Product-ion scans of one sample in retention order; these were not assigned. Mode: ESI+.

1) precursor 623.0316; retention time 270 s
<masses>125.9618 269.9231 274.9167 287.9321 289.9290 290.9127 291.9260 311.9350 329.9471 331.9430 333.9384 349.9548 351.9508 352.9351 353.9477 393.9627 395.9600 413.9702 415.9659 455.9819 457.9769 475.9890 477.9846 478.9827 540.0030 541.0061 558.0147 623.0318</masses>
<heights>41 58 37 44 78 51 53 36 46 128 42 40 100 37 60 250 45 159 150 223 67 232 380 36 1000 100 363 803</heights>

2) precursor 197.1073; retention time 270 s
<masses>70.0265 72.0421 98.0272 100.0425 116.9583 124.0822 125.0899 126.0494 130.9729 137.0435 141.1108 153.0396 154.0482 155.0520 169.1083 180.0779 197.1065</masses>
<heights>458 98 468 125 60 479 54 64 55 99 160 276 1000 66 269 60 359</heights>

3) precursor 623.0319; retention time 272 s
<masses>269.9220 287.9341 289.9296 290.9140 291.9254 329.9460 331.9428 351.9497 353.9461 373.9560 393.9619 413.9704 415.9659 455.9814 457.9801 475.9886 477.9844 540.0034 541.0057 558.0145 623.0322</masses>
<heights>39 38 84 44 39 43 108 97 47 40 232 149 134 212 50 216 376 1000 96 335 837</heights>

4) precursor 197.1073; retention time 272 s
<masses>70.0265 72.0415 98.0271 98.9418 100.0426 111.9945 124.0820 126.0496 127.0554 135.0650 141.1116 153.0400 153.0745 154.0476 155.0520 169.1089 195.0932 197.1069</masses>
<heights>431 205 522 55 104 47 470 63 44 52 292 265 45 1000 114 401 64 356</heights>

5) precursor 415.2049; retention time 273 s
<masses>91.0191 107.0532 119.0552 120.0585 133.0350 135.0527</masses>
<heights>36 81 1000 116 31 112</heights>

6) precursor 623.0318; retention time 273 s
<masses>289.9299 290.9160 291.9258 329.9471 331.9422 351.9502 353.9459 373.9555 393.9627 395.9572 413.9707 415.9655 455.9830 457.9781 475.9893 477.9848 478.9832 540.0031 541.0057 558.0150 559.0188 623.0314</masses>
<heights>77 39 41 42 118 88 42 40 247 40 164 147 221 63 239 385 39 1000 84 360 41 948</heights>

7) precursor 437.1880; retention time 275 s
<masses>130.9733 303.1083 304.1082 375.1913 397.1730 398.1779 399.1740 415.1837 416.1891 437.1874</masses>
<heights>6 24 7 7 158 28 7 40 6 1000</heights>

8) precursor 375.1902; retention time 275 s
<masses>126.9917 154.9904 179.0296 194.0542 195.0627 211.0589 212.0624 287.0966 302.1205 319.1246 320.1282 343.1625 344.1657 345.1625 358.1864 359.1899 360.1873 375.1901</masses>
<heights>18 41 64 19 38 188 30 28 63 109 20 547 136 31 882 236 61 1000</heights>

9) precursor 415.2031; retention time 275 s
<masses>91.0190 107.0534 119.0552 120.0583 133.0360 135.0518 375.1938</masses>
<heights>51 106 1000 148 28 96 22</heights>

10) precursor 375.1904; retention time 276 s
<masses>126.9917 138.9940 154.9908 179.0298 194.0540 195.0630 211.0592 212.0629 287.0966 302.1205 303.1277 315.1297 319.1241 320.1279 343.1625 344.1659 345.1624 358.1866 359.1903 360.1858 375.1898</masses>
<heights>24 24 63 101 28 49 208 31 36 67 23 27 145 31 654 226 46 1000 280 68 969</heights>

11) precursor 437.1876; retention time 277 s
<masses>130.9736 280.1315 375.1917 397.1724 398.1765 399.1779 415.1844 416.1883 435.2696 437.1888</masses>
<heights>27 25 31 1000 199 49 249 26 38 498</heights>

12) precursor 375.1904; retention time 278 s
<masses>138.9933 154.9906 179.0300 194.0548 195.0629 211.0589 212.0623 287.0970 302.1202 315.1303 319.1241 320.1268 343.1623 344.1657 345.1603 358.1864 359.1897 360.1843 375.1897</masses>
<heights>20 49 82 26 53 212 34 30 78 27 118 24 654 203 43 972 255 66 1000</heights>

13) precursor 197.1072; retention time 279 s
<masses>70.0265 72.0431 98.0262 100.0429 111.9939 123.0603 124.0827 126.0486 130.9731 141.1101 148.9876 150.9457 153.0379 154.0477 155.0503 156.0516 169.1098 180.0791 197.1074</masses>
<heights>348 158 526 219 70 45 559 69 65 122 62 69 181 1000 45 51 258 72 404</heights>

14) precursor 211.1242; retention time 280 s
<masses>70.0266 86.0614 96.0462 98.0265 111.9960 114.0597 127.0562 130.9729 138.1001 148.9817 153.0406 154.0471 155.1268 167.0331 169.0544 179.0870 183.1259 194.1007 209.1104 211.1240</masses>
<heights>460 117 47 533 58 254 57 89 547 47 80 1000 127 49 84 61 304 87 58 732</heights>

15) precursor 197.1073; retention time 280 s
<masses>70.0265 72.0422 91.0191 98.0271 100.0427 111.9955 120.9992 124.0822 130.9720 133.0468 137.0425 141.1102 152.0791 153.0403 154.0477 155.0494 156.0597 169.1087 180.0816 195.0921 197.1072</masses>
<heights>332 224 82 384 79 75 44 487 43 52 129 165 58 159 1000 117 56 416 100 63 496</heights>

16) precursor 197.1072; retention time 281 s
<masses>70.0264 72.0419 98.0268 100.0416 104.9997 111.9961 112.9974 119.0166 120.9988 124.0820 141.1099 148.9872 153.0401 154.0474 155.0493 169.1081 180.0775 197.1068</masses>
<heights>375 110 493 128 63 109 48 51 48 458 121 51 122 1000 100 219 74 450</heights>

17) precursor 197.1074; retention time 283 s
<masses>70.0264 72.0426 77.0009 91.0195 95.0159 98.0260 98.9430 100.0406 105.0016 109.0518 111.9969 119.0189 124.0821 125.0424 130.9749 137.0448 141.1127 150.9428 153.0390 154.0477 155.0524 169.1104 195.0920 197.1055</masses>
<heights>734 206 134 121 97 567 66 112 497 74 46 314 374 57 82 52 84 48 210 1000 60 329 61 449</heights>

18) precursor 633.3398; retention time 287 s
<masses>116.0394 183.1250 184.1334 185.0497 211.1218 213.0444 229.1379 280.1305 281.1337 308.1272 309.1295 326.1955</masses>
<heights>44 117 27 25 65 29 73 1000 211 496 168 52</heights>

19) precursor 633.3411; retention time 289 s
<masses>116.0394 183.1276 184.1307 185.0469 201.1004 211.1253 212.1283 213.0472 229.1327 244.1181 280.1302 281.1343 308.1272 309.1311 314.1565 326.1971 461.1894 631.3832</masses>
<heights>35 52 29 40 28 56 37 52 66 35 1000 217 480 171 52 53 64 48</heights>

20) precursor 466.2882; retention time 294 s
<masses>70.0257 83.0483 109.0693 110.0386 130.9722 148.9870 166.9985 184.9686 223.0314 294.2662 295.2142 295.2709 325.2622 326.2657</masses>
<heights>55 86 88 53 93 93 55 70 69 128 60 57 1000 265</heights>

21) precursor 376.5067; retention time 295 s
<masses>130.9730 148.9853 149.9893 166.9967 223.0305 255.2156 256.2195 318.2308 319.2281 320.2492</masses>
<heights>327 357 46 148 156 1000 204 101 54 51</heights>

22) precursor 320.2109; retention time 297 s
<masses>103.0219 107.0172 120.0504 121.0540 130.9725 131.0197 136.9018 148.9854 149.0321 166.0605</masses>
<heights>77 24 1000 114 47 32 24 27 48 130</heights>

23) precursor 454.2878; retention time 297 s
<masses>85.0649 95.0518 123.0863 130.9733 148.9855 154.9843 166.9538 166.9972 172.9956 184.9658 211.1279 223.0294 239.2210 251.1297 282.2650 283.2681 313.2615 314.2636 452.1936</masses>
<heights>38 57 30 97 118 54 52 34 43 67 27 77 40 32 97 40 1000 254 28</heights>

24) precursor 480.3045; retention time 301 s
<masses>71.0461 83.0474 95.0507 97.0638 109.0695 110.0411 111.0849 121.0724 130.9730 135.0874 149.1043 150.1104 150.9817 154.9793 166.9958 177.1429 257.0507 265.2351 266.2408 308.2822 309.2844 313.2581 339.2787 340.2827 341.2811 477.3134</masses>
<heights>30 62 105 26 63 32 27 72 27 31 49 43 46 37 27 31 25 60 26 159 52 26 1000 385 24 33</heights>

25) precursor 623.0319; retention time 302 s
<masses>125.9616 269.9228 287.9330 289.9295 290.9145 291.9251 311.9353 329.9451 331.9425 333.9391 351.9502 353.9463 373.9566 393.9632 395.9596 413.9696 415.9651 455.9818 457.9777 475.9896 477.9852 540.0037 541.0070 558.0148 623.0316</masses>
<heights>41 42 40 73 44 53 39 40 119 36 77 53 44 240 40 135 127 205 51 224 369 1000 83 325 824</heights>

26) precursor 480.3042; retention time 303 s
<masses>70.0265 81.0361 83.0513 95.0519 97.0666 107.0542 109.0676 121.0703 123.0872 130.9726 135.0890 148.9863 149.1070 154.9877 191.0003 197.1106 211.1261 247.2251 265.2354 283.2486 308.2821 309.2854 339.2778 340.2824</masses>
<heights>26 25 47 47 55 47 63 68 49 26 42 37 43 30 25 31 27 33 60 62 152 40 1000 316</heights>

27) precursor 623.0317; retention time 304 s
<masses>269.9211 287.9323 289.9294 290.9141 291.9244 331.9435 333.9387 351.9502 353.9462 373.9540 393.9630 395.9597 413.9702 415.9644 455.9814 457.9797 475.9890 477.9854 478.9855 540.0037 541.0079 558.0150 623.0319</masses>
<heights>47 46 73 49 48 125 46 91 44 45 255 45 150 144 209 68 233 404 43 1000 100 336 914</heights>

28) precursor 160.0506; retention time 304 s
<masses>103.0224 115.0249 117.0261 120.0257 130.0361 131.0427 132.0520 142.0354 143.0456 144.0480 160.0516</masses>
<heights>52 220 172 82 1000 70 240 55 179 63 254</heights>

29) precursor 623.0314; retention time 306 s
<masses>125.9629 267.9255 269.9215 287.9337 289.9303 290.9136 291.9247 311.9355 329.9450 331.9423 333.9381 351.9509 353.9452 373.9558 393.9634 395.9596 413.9712 415.9651 455.9824 457.9774 475.9891 477.9843 540.0039 541.0077 558.0148 559.0143 623.0325</masses>
<heights>40 37 48 48 74 52 48 40 44 135 43 110 47 57 275 42 176 169 215 69 258 419 1000 88 345 38 869</heights>

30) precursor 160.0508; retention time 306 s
<masses>89.9794 91.0188 92.9854 94.9824 105.0363 112.9592 115.0235 117.0252 118.0298 130.0361 132.0532 142.0358 143.0453 160.0503</masses>
<heights>67 79 74 40 47 40 211 83 48 1000 247 55 300 291</heights>

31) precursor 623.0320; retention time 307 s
<masses>125.9621 269.9232 289.9299 290.9137 291.9268 309.9386 311.9362 329.9488 331.9428 333.9386 351.9486 352.9328 353.9453 391.9683 393.9622 395.9597 413.9706 415.9672 455.9825 457.9768 475.9893 477.9847 478.9852 540.0034 541.0060 558.0154 623.0322</masses>
<heights>39 57 78 47 59 38 50 44 134 50 100 41 42 37 247 38 169 122 214 64 242 379 49 1000 96 349 811</heights>

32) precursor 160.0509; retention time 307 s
<masses>92.9861 98.9866 112.9589 115.0242 117.0269 130.0354 131.0390 132.0516 142.0375 143.0441 160.0493</masses>
<heights>112 62 55 182 181 1000 76 233 109 247 430</heights>

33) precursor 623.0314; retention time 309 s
<masses>125.9617 204.9526 269.9221 287.9344 289.9295 290.9138 291.9243 311.9360 329.9480 331.9436 333.9391 351.9508 353.9449 373.9554 391.9662 393.9625 395.9596 413.9710 415.9655 455.9830 457.9794 475.9886 477.9852 478.9851 540.0038 541.0049 558.0153 623.0313</masses>
<heights>45 38 45 42 79 47 48 49 46 116 40 108 49 41 41 249 48 168 153 218 75 242 385 46 1000 87 367 843</heights>

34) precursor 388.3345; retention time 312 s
<masses>88.0395 114.0610 115.0620 130.9739 132.0731 133.0768 150.0856 283.2500 284.2520 388.3349</masses>
<heights>39 85 22 25 674 52 48 1000 208 146</heights>

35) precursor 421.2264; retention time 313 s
<masses>98.9424 129.0735 130.9710 131.9706 146.9540 148.9879 166.9989 168.0017 183.1278 203.0226 221.0356 289.9254 321.1324 331.9496 393.9666 419.1773 419.2765 421.2244</masses>
<heights>271 152 1000 123 461 682 585 147 123 184 175 167 970 128 169 532 134 860</heights>

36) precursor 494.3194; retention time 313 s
<masses>83.0500 109.0693 111.0861 130.9718 135.0895 148.9858 190.9983 229.1444 322.2944 353.2946 354.2997 355.2978</masses>
<heights>59 58 51 82 54 70 75 56 67 1000 286 59</heights>

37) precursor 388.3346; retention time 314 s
<masses>88.0401 114.0621 130.9715 132.0734 148.9862 150.0847 225.0238 255.2166 283.2487 284.2548 388.3356</masses>
<heights>64 135 115 523 81 53 70 42 1000 230 132</heights>

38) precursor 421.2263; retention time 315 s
<masses>98.9418 112.9591 130.9734 141.0596 146.9539 148.9869 166.9974 203.0220 245.1130 287.9325 321.1294 331.9458 351.9516 362.2579 419.1879 419.2681 421.2261</masses>
<heights>193 219 1000 154 227 641 251 133 131 118 270 152 112 327 118 138 401</heights>

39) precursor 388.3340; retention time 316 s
<masses>70.0264 114.0610 116.0421 130.9703 132.0733 133.0771 148.9848 150.0864 223.0417 225.0261 283.2494 284.2495 388.3324</masses>
<heights>49 86 40 95 781 54 49 117 55 76 1000 235 265</heights>

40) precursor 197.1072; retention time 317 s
<masses>70.0265 72.0431 91.0186 98.0259 100.0432 124.0819 137.0434 141.1112 153.0390 154.0466 169.1098 180.0807 197.1063</masses>
<heights>366 209 104 557 132 683 71 135 297 1000 301 87 291</heights>

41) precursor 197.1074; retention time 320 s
<masses>70.0266 72.0411 91.0189 98.0265 100.0418 110.0282 111.9962 124.0823 130.9735 141.1118 152.0790 153.0395 154.0483 169.1094 170.1128 180.0802 197.1050</masses>
<heights>350 226 83 702 153 89 102 469 52 89 79 151 1000 399 52 119 265</heights>

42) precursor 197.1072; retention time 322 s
<masses>70.0267 72.0417 98.0262 100.0423 124.0829 126.0482 135.0619 141.1103 149.0793 153.0395 154.0479 169.1089 197.1064</masses>
<heights>377 124 606 93 503 64 49 99 62 269 1000 299 271</heights>

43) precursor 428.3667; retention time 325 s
<masses>107.0533 111.0543 122.0766 130.9719 215.1187 309.2664 310.2703 311.2729 324.3155 428.3671</masses>
<heights>23 25 20 21 25 1000 211 39 33 138</heights>

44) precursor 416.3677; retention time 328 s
<masses>119.0544 297.2661 298.2701 416.3663</masses>
<heights>30 1000 314 117</heights>

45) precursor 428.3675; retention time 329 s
<masses>84.0498 86.0609 95.0508 107.0544 109.0694 130.9737 148.9861 309.2666 310.2664 311.2773 324.3160 428.3665</masses>
<heights>36 45 53 50 67 50 43 1000 268 47 34 70</heights>

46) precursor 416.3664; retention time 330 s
<masses>81.0331 119.0542 283.2483 284.2561 297.2659 298.2694 299.2706 416.3712</masses>
<heights>22 60 203 28 1000 202 30 58</heights>

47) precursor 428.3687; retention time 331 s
<masses>99.0107 121.0723 130.9729 139.0968 141.9663 309.2663 310.2723 311.2812 428.3727</masses>
<heights>43 49 48 53 45 1000 179 118 94</heights>

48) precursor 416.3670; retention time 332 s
<masses>119.0563 283.2492 284.2531 297.2658 298.2696 299.2672 416.3662</masses>
<heights>29 734 143 1000 256 22 117</heights>

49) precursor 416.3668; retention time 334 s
<masses>155.0601 283.2485 284.2535 297.2655 298.2699 416.3669</masses>
<heights>25 682 142 1000 203 94</heights>

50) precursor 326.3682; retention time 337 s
<masses>147.0499 186.1995 187.2052 244.1159 326.3664</masses>
<heights>19 286 30 20 1000</heights>

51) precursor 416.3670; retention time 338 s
<masses>70.0269 88.0404 114.0602 132.0730 133.0762 150.0863 283.2491 311.2824 312.2858 313.2871 416.3658</masses>
<heights>20 43 107 837 65 102 62 1000 269 33 222</heights>

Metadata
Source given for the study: Skin microbe isolates
Mass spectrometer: impact HD
Preparation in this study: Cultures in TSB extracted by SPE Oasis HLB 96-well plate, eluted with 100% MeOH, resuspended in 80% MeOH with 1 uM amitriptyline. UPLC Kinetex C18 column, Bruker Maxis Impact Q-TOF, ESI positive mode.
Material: culture extract of skin isolate
Medium: TSB
Extract: SPE HLB, 100% MeOH elution
Setting: human skin isolate
Study: Human Skin Microbiome Isolates
